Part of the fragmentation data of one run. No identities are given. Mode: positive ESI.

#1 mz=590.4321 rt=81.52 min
• 576.3751;364
• 573.4326;9999
• 572.5897;2502
• 559.8655;482
• 556.5295;303
• 555.3145;465
• 545.5446;839
• 530.3706;658
• 485.4809;456
• 474.8896;554
• 458.4764;463
• 427.6849;348
• 257.1884;482
• 207.2114;303

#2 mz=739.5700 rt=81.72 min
• 721.5374;1725
• 680.6862;2176
• 627.6909;747
• 604.5050;1411
• 603.6108;9999
• 599.5409;1284
• 494.4815;1050
• 475.3590;4423
• 467.4543;708
• 457.3499;2566
• 419.4041;3326
• 401.3391;1706
• 323.3832;867
• 321.3434;1843
• 303.3446;3961
• 286.3012;713
• 285.2910;1085
• 265.3060;4980
• 264.2010;1528
• 247.2928;1765
• 210.9836;2067
• 155.0244;1415

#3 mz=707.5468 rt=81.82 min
• 690.7973;322
• 690.0282;1082
• 689.3557;1387
• 671.7375;386
• 653.7718;486
• 649.7216;592
• 647.5123;397
• 609.7252;570
• 592.5718;429
• 587.6859;355
• 583.6462;663
• 581.3524;411
• 580.4911;417
• 564.8041;316
• 533.5737;327
• 519.4493;397
• 516.3682;315
• 469.4772;381
• 186.2357;491
• 185.0978;1743
• 184.0078;9999

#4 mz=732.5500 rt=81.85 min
• 715.4039;1089
• 714.4048;430
• 591.6682;846
• 184.0043;9999

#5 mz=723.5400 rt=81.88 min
• 707.5789;303
• 706.5314;840
• 705.1264;377
• 664.5874;1059
• 663.6628;476
• 625.5277;881
• 599.5948;9999
• 597.6188;539
• 596.4952;621
• 589.5450;322
• 577.5645;455
• 455.6871;446
• 417.2643;307
• 395.8250;343
• 373.7486;324
• 365.3571;1060
• 364.3889;937
• 359.3066;425
• 352.2658;322
• 249.2314;731

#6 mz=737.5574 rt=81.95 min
• 720.7018;1328
• 719.7003;6855
• 704.2557;684
• 695.7474;658
• 682.4886;1487
• 664.5902;475
• 663.5706;875
• 625.6707;2347
• 613.6060;715
• 608.6660;566
• 604.6006;659
• 601.4697;1981
• 520.4210;573
• 519.5141;625
• 475.3561;1189
• 473.3537;804
• 453.4391;483
• 413.3047;543
• 321.3231;456
• 263.2713;9999
• 245.2674;472
• 184.2185;708

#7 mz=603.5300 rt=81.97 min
• 595.1053;721
• 586.5067;787
• 585.5524;1308
• 529.5462;2949
• 519.3195;547
• 341.2818;5268
• 339.3254;793
• 333.2380;588
• 321.3611;1722
• 319.2744;1708
• 313.3116;549
• 279.1519;479
• 265.2394;9999
• 263.2594;1374
• 247.2140;2273
• 245.2307;572
• 165.1855;667
• 163.1349;605
• 151.1240;649
• 149.1574;654
• 135.1160;671
• 133.0888;390

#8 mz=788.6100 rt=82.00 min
• 771.6467;729
• 745.5227;671
• 729.5771;2490
• 647.6630;1669
• 607.5009;350
• 603.6032;4165
• 504.4078;329
• 185.0043;594
• 184.0160;9999

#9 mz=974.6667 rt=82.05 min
• 957.9625;8445
• 914.7195;2477
• 900.6475;2207
• 889.6756;2500
• 864.7587;2652
• 843.5444;9999
• 838.8813;4489
• 822.1292;1818
• 812.8467;2501
• 746.6190;1841
• 732.5002;1876
• 714.8790;2663
• 699.7798;1879
• 667.6671;2587
• 661.8954;1814
• 655.7114;2317
• 632.8155;2752
• 628.3974;2273
• 627.5014;2145
• 611.6503;2030
• 573.7672;1865
• 445.4506;1714

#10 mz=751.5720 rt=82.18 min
• 733.7161;8983
• 714.5690;2192
• 708.4932;5375
• 695.7463;2406
• 653.6249;3691
• 627.7002;7641
• 610.7003;3530
• 605.4905;2215
• 464.6552;1889
• 431.2951;1947
• 393.3853;5185
• 392.3883;3857
• 391.3760;7870
• 390.3085;9130
• 388.4103;5493
• 387.3592;2095
• 373.2377;1913
• 365.2963;9589
• 364.3546;9999
• 277.2880;3737
• 231.1885;1830
• 184.0651;2075

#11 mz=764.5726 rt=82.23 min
• 747.6196;1651
• 746.6097;3076
• 729.6201;1001
• 721.5666;1412
• 712.5515;1108
• 705.6806;3379
• 704.5802;1144
• 640.7476;1032
• 623.5839;9999
• 579.6913;2793
• 536.4829;883
• 521.5582;2168
• 508.6142;752
• 507.4605;854
• 493.4886;2496
• 476.4636;895
• 467.4017;1363
• 463.3271;1135
• 437.1874;1136
• 347.3221;1379
• 265.2697;782
• 184.1654;2023

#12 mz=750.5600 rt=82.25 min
• 732.6874;4394
• 732.0438;499
• 715.5165;842
• 707.7095;1361
• 691.6183;482
• 626.7023;1304
• 625.7082;662
• 609.6024;2744
• 587.6070;364
• 535.4186;392
• 519.5574;334
• 479.3776;402
• 412.3432;302
• 392.3020;2766
• 390.3691;7865
• 387.3546;7260
• 386.4374;535
• 365.3428;872
• 364.2798;9999
• 361.3529;2116
• 268.2510;379
• 184.0996;660

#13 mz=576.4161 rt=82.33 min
• 559.5850;9999
• 558.7708;7719
• 557.6870;2688
• 540.3810;2663
• 533.4612;1534
• 532.5586;2445
• 513.3758;1274
• 489.2505;1477
• 458.4812;1244
• 419.2867;3547
• 417.1954;1568
• 399.2802;2612
• 369.4530;1410
• 340.3674;2693
• 320.2580;1450
• 306.1472;1448
• 292.2794;1312
• 288.2266;1444
• 266.3113;2834
• 237.2267;1653
• 162.1360;1355
• 154.0279;1235

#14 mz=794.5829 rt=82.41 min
• 777.6261;2036
• 735.5685;5063
• 670.7833;509
• 653.7621;6010
• 614.6671;1114
• 563.5887;816
• 551.6342;2257
• 549.4826;5795
• 537.6627;1988
• 535.6094;1948
• 523.6285;9999
• 521.5961;4372
• 509.5947;1221
• 495.5815;2007
• 464.3201;806
• 463.3371;555
• 459.3398;998
• 457.3287;1385
• 438.3671;482
• 437.3391;606
• 199.0724;529
• 184.1498;3213

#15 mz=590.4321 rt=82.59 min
• 574.8837;306
• 574.1890;837
• 573.4166;9999
• 572.4537;2051
• 554.6088;314
• 485.6660;413
• 480.3704;315
• 386.2719;328
• 351.2868;327
• 303.2296;344

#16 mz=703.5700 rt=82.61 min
• 685.6942;2193
• 605.6718;671
• 463.2811;363
• 365.3713;902
• 364.3155;1084
• 184.0578;9999

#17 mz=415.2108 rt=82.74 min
• 398.2960;336
• 397.3643;773
• 295.1072;2353
• 277.2275;1081
• 247.1163;395
• 133.0238;884
• 127.0671;839
• 119.0523;9999
• 91.0690;408

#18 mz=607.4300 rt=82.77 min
• 598.9467;506
• 590.6815;452
• 551.3749;9999
• 532.6406;459
• 495.3332;1776
• 340.4116;329
• 279.2808;302
• 268.3144;616
• 267.2306;1100
• 266.2613;2042
• 265.3173;896
• 165.1522;327

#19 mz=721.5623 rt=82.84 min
• 709.6013;768
• 704.6010;1562
• 703.9850;1618
• 693.9684;466
• 685.6699;1105
• 677.6645;597
• 675.5936;424
• 661.5125;3288
• 606.4443;9999
• 598.3413;706
• 597.5536;3518
• 596.4437;1401
• 595.4519;7323
• 580.8262;616
• 575.5154;813
• 505.4362;470
• 469.3112;410
• 443.5169;423
• 415.7534;425
• 414.3558;601
• 331.3180;740
• 184.0871;6601

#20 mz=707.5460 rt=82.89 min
• 701.1917;555
• 699.5078;527
• 690.7549;384
• 689.9996;1638
• 689.2794;1553
• 678.4176;546
• 675.6735;492
• 609.6784;909
• 606.4846;493
• 605.3600;378
• 593.2242;327
• 592.3596;2445
• 583.5959;1304
• 581.4653;1434
• 580.8441;335
• 579.5216;409
• 576.1794;553
• 561.6418;1183
• 524.6213;351
• 185.0552;2198
• 184.0095;9999
• 143.9147;307

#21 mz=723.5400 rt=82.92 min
• 706.6917;715
• 705.9490;840
• 681.4152;435
• 664.6572;1014
• 625.6892;376
• 608.3865;798
• 599.6286;9999
• 597.3991;1172
• 577.6624;662
• 365.4369;303
• 364.1807;680
• 360.3685;337
• 359.3301;700
• 249.2519;519

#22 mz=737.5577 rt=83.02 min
• 719.5870;2866
• 702.5657;664
• 676.4454;563
• 663.7482;1688
• 625.6956;918
• 613.8671;743
• 610.5133;543
• 601.6780;2785
• 591.7881;1163
• 519.2898;969
• 475.3992;931
• 473.3339;516
• 465.4960;738
• 464.8876;707
• 449.3887;614
• 425.3971;579
• 401.3126;743
• 379.3891;852
• 303.2863;499
• 265.3148;1061
• 263.3076;9999
• 184.1297;737

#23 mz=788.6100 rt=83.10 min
• 771.7532;487
• 770.6158;309
• 745.6838;559
• 730.5982;356
• 729.6857;1400
• 648.7043;345
• 647.7720;588
• 607.5565;332
• 603.7634;3181
• 523.9114;361
• 185.1883;698
• 184.0803;9999

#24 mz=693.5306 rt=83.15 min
• 684.8000;1498
• 675.5941;9999
• 665.6324;665
• 664.6028;1015
• 637.5635;2081
• 635.3884;1534
• 625.5124;578
• 619.7480;882
• 608.7701;1736
• 593.7012;639
• 587.6099;749
• 562.0845;1880
• 558.4198;676
• 516.4791;789
• 514.4526;1070
• 424.3908;695
• 358.3954;1072
• 357.4198;603
• 269.7964;3037
• 229.0785;742
• 184.0963;3764
• 164.9384;626

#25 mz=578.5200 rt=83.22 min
• 569.6815;2622
• 561.4752;6086
• 560.4659;4809
• 536.2717;1018
• 533.5436;1251
• 521.6495;1176
• 463.4573;1016
• 326.9602;1253
• 322.2685;2517
• 321.2990;2324
• 266.2492;9999
• 265.2753;9625
• 251.1217;1279
• 247.2253;2092
• 240.2291;4412
• 239.2141;5716
• 165.1323;1326
• 149.1098;1707
• 137.1375;971
• 135.0575;1041
• 123.1002;1549
• 121.0744;1435

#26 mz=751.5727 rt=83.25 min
• 733.6070;8925
• 708.5926;2358
• 692.5940;1265
• 627.6263;5932
• 610.7066;2251
• 522.9578;1655
• 489.0638;1137
• 479.5690;1043
• 441.3484;1201
• 397.3657;1346
• 393.4148;3913
• 392.3672;2408
• 391.3923;8988
• 390.3105;7743
• 388.3959;4472
• 387.3589;2531
• 385.3271;1142
• 365.3717;7909
• 364.3266;9999
• 362.2850;2788
• 361.3157;1692
• 327.7651;1442

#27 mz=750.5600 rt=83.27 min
• 732.6550;2649
• 711.0220;738
• 707.6191;1490
• 690.5817;351
• 668.8295;319
• 626.6370;2001
• 610.9832;480
• 609.6527;1747
• 508.7702;398
• 493.5764;325
• 392.3620;1830
• 390.3848;4353
• 387.4680;5268
• 365.4043;621
• 364.2837;9999
• 361.3441;1526
• 359.2831;1031
• 292.3547;469
• 233.1773;311

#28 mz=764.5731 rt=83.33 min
• 746.7983;2712
• 730.6071;1084
• 729.5639;1265
• 721.6433;1472
• 705.6060;5336
• 701.3712;818
• 663.5433;819
• 651.6350;778
• 627.7995;1369
• 623.6415;9999
• 605.8271;1196
• 579.9962;2129
• 547.5128;1246
• 521.5031;2629
• 519.6688;1152
• 507.5162;1243
• 493.5889;5346
• 467.7047;1896
• 387.3655;1142
• 386.2984;803
• 326.9359;784
• 184.0923;2700

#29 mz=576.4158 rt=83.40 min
• 566.1756;2373
• 559.6487;8324
• 558.8122;9999
• 534.3704;1550
• 533.5709;1938
• 532.2130;1482
• 516.4982;1915
• 501.4536;1493
• 475.4435;9311
• 461.3187;2624
• 431.4057;2092
• 415.3387;1501
• 403.3219;1730
• 380.2679;2956
• 340.3628;6152
• 339.2859;4924
• 321.3219;1805
• 314.2917;1947
• 295.2610;1693
• 264.2233;5429
• 239.2281;2087
• 237.2452;3132

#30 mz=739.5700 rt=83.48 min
• 722.5290;758
• 721.7564;1054
• 683.6912;702
• 680.7102;759
• 605.3450;570
• 604.5258;1891
• 603.5812;9999
• 529.6457;1340
• 496.4645;535
• 493.7784;540
• 475.3309;5146
• 457.4590;2264
• 455.4042;678
• 419.3182;2794
• 401.3774;3085
• 323.3586;812
• 321.3294;2525
• 303.3297;3939
• 265.3074;5324
• 247.2096;2272
• 211.0654;2488
• 155.0161;1464

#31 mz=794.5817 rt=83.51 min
• 777.7324;1273
• 776.6908;763
• 735.6157;4533
• 653.6029;4987
• 614.7900;450
• 577.6097;429
• 551.6149;1050
• 549.6279;4287
• 537.6289;1032
• 535.5658;1608
• 523.5417;9999
• 522.4902;687
• 521.5031;4851
• 509.5569;625
• 507.6503;488
• 495.5995;1553
• 464.3449;748
• 459.3444;366
• 457.3692;1121
• 439.3168;321
• 438.3189;633
• 184.0791;3689

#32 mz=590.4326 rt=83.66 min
• 573.5062;9999
• 572.4231;1786
• 570.0707;452
• 555.3499;384
• 548.4487;541
• 531.3246;417
• 505.5232;428
• 489.3531;339
• 475.3251;492
• 411.2824;398
• 359.3517;496
• 353.3091;560
• 345.0844;312
• 320.2614;384
• 313.3080;317
• 309.1158;421
• 308.1439;518
• 307.2438;752
• 302.2475;614
• 262.7054;866
• 255.3103;551
• 220.1893;344

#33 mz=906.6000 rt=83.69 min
• 888.8157;2457
• 847.8447;1509
• 822.1564;2115
• 821.5530;9999
• 819.7173;1123
• 789.6991;720
• 782.8762;593
• 770.7150;3442
• 747.7263;1700
• 649.4518;889
• 646.6576;3420
• 645.6736;870
• 635.7540;1240
• 624.9468;869
• 621.6135;805
• 607.9219;1752
• 605.5017;2191
• 578.5008;2154
• 563.6851;587
• 467.5122;1084
• 444.3574;630
• 287.3015;2790

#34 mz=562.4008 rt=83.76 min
• 552.2597;1289
• 545.6422;5741
• 544.5027;9999
• 534.2958;1635
• 520.4713;1856
• 503.3083;1727
• 502.4493;5356
• 500.7248;1237
• 477.2321;2161
• 475.3059;1721
• 450.3302;1504
• 447.2628;1190
• 428.2557;1383
• 419.3397;974
• 404.4025;1050
• 326.3808;1235
• 324.2685;1088
• 256.2952;1347
• 238.2518;1086
• 223.2057;1180
• 209.2137;990
• 193.1612;1142

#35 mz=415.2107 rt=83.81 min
• 397.2500;1017
• 295.1896;2318
• 277.1411;969
• 133.1118;449
• 126.9942;617
• 119.0261;9999

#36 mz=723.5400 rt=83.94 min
• 706.6747;803
• 706.0204;1045
• 705.1664;607
• 695.6694;483
• 664.6347;1169
• 625.6477;1689
• 623.5707;301
• 603.7252;352
• 599.5677;9999
• 597.5275;1014
• 596.4581;950
• 582.5986;305
• 577.7363;431
• 514.4482;374
• 365.2974;1017
• 364.3279;1078
• 360.4203;331
• 359.2364;458
• 228.0238;327

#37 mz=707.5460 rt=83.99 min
• 699.0855;936
• 690.5101;465
• 689.7251;1664
• 665.6178;542
• 664.3110;549
• 653.5762;861
• 651.4241;923
• 647.4169;457
• 623.7451;544
• 592.4914;2228
• 584.2762;1099
• 583.5245;1089
• 565.9235;1091
• 543.4053;742
• 483.4747;923
• 399.3837;557
• 392.1889;411
• 353.4012;582
• 187.0275;518
• 184.9298;626
• 184.0074;9999
• 146.9577;377

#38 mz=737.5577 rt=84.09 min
• 720.4750;4392
• 719.4809;3911
• 694.6196;1525
• 693.6554;1380
• 664.5956;1737
• 663.7189;5419
• 650.4564;2170
• 639.5906;1446
• 613.7332;2885
• 601.5196;1701
• 596.6601;2025
• 595.6049;2280
• 583.5277;1559
• 565.5242;1471
• 519.2289;4177
• 475.3138;3374
• 449.2596;1617
• 406.8519;1537
• 301.3409;1258
• 263.3043;9999
• 211.0751;1263
• 184.1645;1338

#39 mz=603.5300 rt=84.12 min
• 586.5712;581
• 585.6058;1658
• 547.5745;620
• 529.5609;1909
• 519.3002;548
• 347.3725;516
• 341.3207;6108
• 323.2594;447
• 321.2462;1852
• 319.2385;1680
• 313.3403;648
• 303.3167;586
• 266.3023;407
• 265.2108;9999
• 249.2275;384
• 247.2445;1504
• 245.2596;501
• 189.1861;405
• 177.1220;892
• 165.1491;425
• 151.1825;377
• 149.1392;490

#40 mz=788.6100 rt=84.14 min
• 771.6584;673
• 770.6398;695
• 745.5432;594
• 729.5817;1263
• 647.6237;564
• 607.6837;304
• 603.6025;4062
• 504.4181;368
• 450.2812;395
• 184.9953;641
• 183.9987;9999

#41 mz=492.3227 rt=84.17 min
• 483.9895;782
• 483.2383;674
• 477.1155;431
• 475.3123;9999
• 474.2589;3098
• 470.3226;445
• 457.0967;344
• 456.3857;424
• 436.2518;3567
• 435.3099;826
• 432.3173;1523
• 419.3395;669
• 418.3765;381
• 404.1309;1051
• 397.4458;409
• 378.3113;339
• 310.3381;627
• 242.1810;359
• 236.2924;529
• 222.0248;372
• 154.9477;638
• 145.0907;378

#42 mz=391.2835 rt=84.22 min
• 374.3402;1002
• 373.2503;3132
• 329.2364;328
• 321.2587;376
• 309.0892;886
• 285.3258;1124
• 279.1714;9999
• 274.9846;468
• 261.1933;7880
• 255.1726;478
• 195.1796;3501
• 177.1320;557
• 167.1396;2171
• 155.1556;363
• 148.9819;8222
• 139.0184;511
• 133.0842;858
• 113.0905;4748
• 107.0409;315

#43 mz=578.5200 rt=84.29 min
• 570.1324;2548
• 567.4175;944
• 561.5276;3870
• 560.5744;1923
• 543.4079;833
• 533.7910;1742
• 517.7527;738
• 424.9046;1179
• 322.3179;2526
• 321.3312;2536
• 298.2910;842
• 266.2219;4633
• 265.2048;9999
• 248.2324;1718
• 247.2417;2036
• 240.2156;2736
• 239.2658;4953
• 238.2891;1403
• 223.1857;847
• 165.1439;751
• 138.0523;1097
• 135.1359;1796

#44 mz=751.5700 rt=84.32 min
• 734.4559;1199
• 733.5572;8866
• 675.5696;1344
• 653.8125;1736
• 627.5914;5000
• 610.5935;5454
• 579.7119;1411
• 493.4169;1080
• 475.2309;1244
• 413.3373;1535
• 393.3689;4665
• 392.3695;2320
• 391.3336;3825
• 390.4150;4917
• 388.3129;2247
• 366.0738;1221
• 365.2783;7680
• 364.2680;9999
• 361.4247;1963
• 359.3762;1106
• 313.3710;1202
• 277.3214;4653

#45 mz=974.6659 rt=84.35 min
• 956.8740;3688
• 920.9604;3740
• 916.0374;1731
• 914.5916;4555
• 889.7568;5792
• 886.2512;2590
• 843.6836;9999
• 840.5925;1986
• 838.7798;8628
• 837.5101;2340
• 820.8498;2690
• 789.1793;1731
• 704.0091;3015
• 687.7780;2068
• 675.7258;2720
• 672.8456;1807
• 655.8159;5464
• 648.6919;2767
• 641.7250;2429
• 627.6446;3398
• 331.3872;1899
• 295.3655;2229

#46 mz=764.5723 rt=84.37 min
• 747.8613;2649
• 746.9373;2690
• 721.6756;1172
• 705.6317;2126
• 704.7079;613
• 692.6630;647
• 682.2345;486
• 623.5462;9999
• 581.6284;628
• 547.5857;938
• 542.1493;539
• 521.5947;2849
• 507.4624;1745
• 493.5069;5439
• 491.5003;513
• 477.3455;688
• 476.4627;691
• 467.4527;821
• 406.4498;563
• 378.4266;1286
• 329.3327;617
• 311.3299;784

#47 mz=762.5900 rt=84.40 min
• 745.3990;893
• 744.6147;1135
• 719.7018;526
• 662.0916;316
• 621.5735;554
• 612.9518;325
• 577.6376;2895
• 519.5206;424
• 378.3071;385
• 254.9642;331
• 186.0237;1897
• 185.0308;3232
• 184.0067;9999

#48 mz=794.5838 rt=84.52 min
• 794.5843;3828
• 777.7457;1815
• 735.5739;2549
• 653.6878;4973
• 611.5140;914
• 577.4750;700
• 551.6778;1643
• 549.5961;3557
• 537.6163;1467
• 535.5869;1518
• 523.5507;9999
• 522.6113;381
• 521.5750;3484
• 509.5774;846
• 496.4125;378
• 495.4230;969
• 463.3069;395
• 459.3079;592
• 457.2986;541
• 198.9243;341
• 185.0677;396
• 184.0289;5458

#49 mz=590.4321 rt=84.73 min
• 573.5322;9999
• 572.6229;1573
• 530.5680;484
• 447.2856;856
• 435.0903;460
• 252.2543;301

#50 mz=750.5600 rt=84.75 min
• 734.4990;363
• 732.6771;3510
• 725.1191;582
• 707.6621;1250
• 706.6421;362
• 691.5096;569
• 690.5874;532
• 630.2393;743
• 626.7238;578
• 609.6122;2035
• 591.0990;473
• 392.3846;2322
• 390.3021;5004
• 387.3171;4045
• 365.6566;908
• 364.3591;9999
• 361.2824;1941
• 313.2672;332

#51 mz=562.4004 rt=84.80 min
• 553.5880;2699
• 545.5561;9067
• 544.6880;9999
• 543.9134;1377
• 527.2729;1385
• 519.1593;1299
• 491.2031;1622
• 481.0150;3415
• 478.1147;1425
• 477.0767;3956
• 463.4727;1061
• 450.4673;2437
• 428.3483;1350
• 427.1540;1113
• 377.4535;2294
• 312.3367;2108
• 291.2932;2702
• 286.2756;1468
• 278.2307;2086
• 256.1743;2050
• 255.2368;1162
• 239.0265;1080

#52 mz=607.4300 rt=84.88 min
• 598.7310;902
• 589.5887;622
• 551.3489;9999
• 532.6627;415
• 495.3186;791
• 342.4081;303
• 322.3026;457
• 279.2675;373
• 268.2281;436
• 267.3022;1220
• 266.1962;1766
• 265.1911;1877
• 249.2702;464

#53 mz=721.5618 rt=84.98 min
• 709.9598;732
• 704.6047;2551
• 703.7484;1452
• 689.6073;644
• 679.3693;842
• 665.1191;448
• 662.1420;539
• 661.4798;613
• 623.6096;538
• 606.4237;4912
• 597.6610;2551
• 596.7165;383
• 596.0425;521
• 595.2996;9999
• 585.3646;620
• 521.5209;664
• 454.4551;531
• 445.4332;502
• 352.3503;385
• 347.2628;429
• 184.0388;6059
• 166.1001;489

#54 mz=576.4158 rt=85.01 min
• 559.4488;8268
• 558.6978;9999
• 530.5734;1557
• 523.2999;1493
• 517.5061;1495
• 516.6503;1463
• 494.4845;2212
• 489.5274;1515
• 475.2993;4970
• 472.4931;2903
• 453.9974;2344
• 340.3589;2106
• 321.2846;1798
• 320.2215;3423
• 314.2782;2392
• 309.9870;1911
• 291.3169;1662
• 269.2206;1497
• 265.3292;2596
• 248.2673;3196
• 237.1091;2951
• 221.1719;1599

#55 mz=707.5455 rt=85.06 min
• 690.5459;1465
• 689.6773;2312
• 671.4407;740
• 666.0295;406
• 645.1029;338
• 606.3778;789
• 592.4813;1933
• 591.1896;603
• 584.4916;496
• 583.7138;1555
• 580.4963;1472
• 561.6365;435
• 551.6349;424
• 454.4134;1170
• 450.3388;500
• 323.3319;616
• 293.3329;675
• 271.3333;648
• 238.0812;680
• 186.1636;910
• 185.1338;1586
• 183.9785;9999

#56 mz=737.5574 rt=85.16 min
• 720.6412;1762
• 719.5766;1651
• 708.6757;1381
• 663.6195;1338
• 639.7836;999
• 625.4661;2638
• 613.6129;2449
• 607.4711;1234
• 602.5150;2042
• 601.6038;1860
• 591.6732;1624
• 519.3533;1245
• 475.5358;2705
• 451.5380;1078
• 377.3531;1015
• 319.2646;1671
• 263.2853;9999
• 249.2280;1222
• 245.1855;1352
• 243.2581;1189
• 201.0781;1145
• 189.1336;1345

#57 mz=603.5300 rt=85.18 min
• 586.3030;635
• 585.5567;2866
• 547.7183;1181
• 529.6537;2320
• 519.4133;554
• 511.6107;536
• 445.2243;523
• 395.3842;409
• 347.3439;519
• 341.2811;7016
• 339.3165;1515
• 333.1264;439
• 321.3573;2121
• 319.3160;1802
• 267.3200;440
• 265.2334;9999
• 263.2243;1451
• 247.3099;1658
• 245.2713;672
• 161.2027;519
• 150.9821;604
• 149.1553;574

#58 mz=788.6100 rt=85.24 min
• 771.6140;1133
• 770.5989;839
• 746.5363;387
• 745.5793;1000
• 729.5273;2486
• 652.1990;454
• 647.5493;1842
• 603.6445;4560
• 522.5015;333
• 504.3595;381
• 185.0049;591
• 184.0045;9999

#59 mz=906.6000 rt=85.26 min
• 888.7598;679
• 846.6972;663
• 821.7227;9999
• 789.6061;637
• 770.6653;641
• 748.5625;622
• 693.5451;598
• 653.0024;576
• 650.7221;509
• 650.0291;752
• 646.4103;2134
• 645.5431;1640
• 633.6992;1227
• 625.4179;598
• 621.6225;1460
• 607.6993;2069
• 605.7717;1426
• 599.6900;522
• 507.4586;475
• 407.2083;467
• 287.1148;792
• 250.1963;510

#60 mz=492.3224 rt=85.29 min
• 483.7191;1559
• 475.3535;9999
• 474.3704;1800
• 473.4088;850
• 462.6974;727
• 447.1004;418
• 443.4717;908
• 436.2408;3371
• 435.2965;1432
• 421.2811;477
• 415.3575;319
• 411.2319;564
• 400.4004;1098
• 394.2691;377
• 380.2730;309
• 361.1990;604
• 347.2597;416
• 346.1915;322
• 269.2656;467
• 203.0177;655
• 181.0623;366

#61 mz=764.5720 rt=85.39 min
• 747.7891;1831
• 746.8820;2590
• 734.7694;676
• 729.6795;765
• 711.7190;864
• 705.5701;2514
• 623.6351;9999
• 609.9670;1266
• 606.4921;746
• 605.6776;911
• 579.6642;1326
• 578.7762;846
• 547.6306;810
• 521.5829;2002
• 505.7153;1094
• 493.5422;6923
• 475.4998;840
• 437.3111;691
• 435.3358;669
• 387.3654;760
• 184.9739;1001
• 184.0531;4148

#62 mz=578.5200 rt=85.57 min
• 570.1018;2049
• 569.2948;2435
• 561.4462;2456
• 560.4999;6926
• 518.6815;1887
• 504.6580;2303
• 483.3812;1000
• 453.3570;1051
• 322.3773;4022
• 296.8096;1215
• 267.1661;1743
• 266.2504;9999
• 265.2519;9677
• 250.2251;1024
• 247.2279;2202
• 237.2613;1429
• 165.1678;1095
• 163.1352;1137
• 151.1910;2130
• 150.1821;1013
• 149.1587;1239
• 137.1144;1184

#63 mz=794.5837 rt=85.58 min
• 523.4709;591
• 315.3188;309
• 258.8239;406
• 198.9741;1074
• 184.0730;9999
• 152.9669;311
• 127.1496;352

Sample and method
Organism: Homo sapiens
MS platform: LTQ Orbitrap Velos
Preparation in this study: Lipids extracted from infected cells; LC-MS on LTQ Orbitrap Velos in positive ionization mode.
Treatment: mock infection
Dose: MOI 5
Material: cells
Strain: 2B4
Time: 48 h post-infection
Method: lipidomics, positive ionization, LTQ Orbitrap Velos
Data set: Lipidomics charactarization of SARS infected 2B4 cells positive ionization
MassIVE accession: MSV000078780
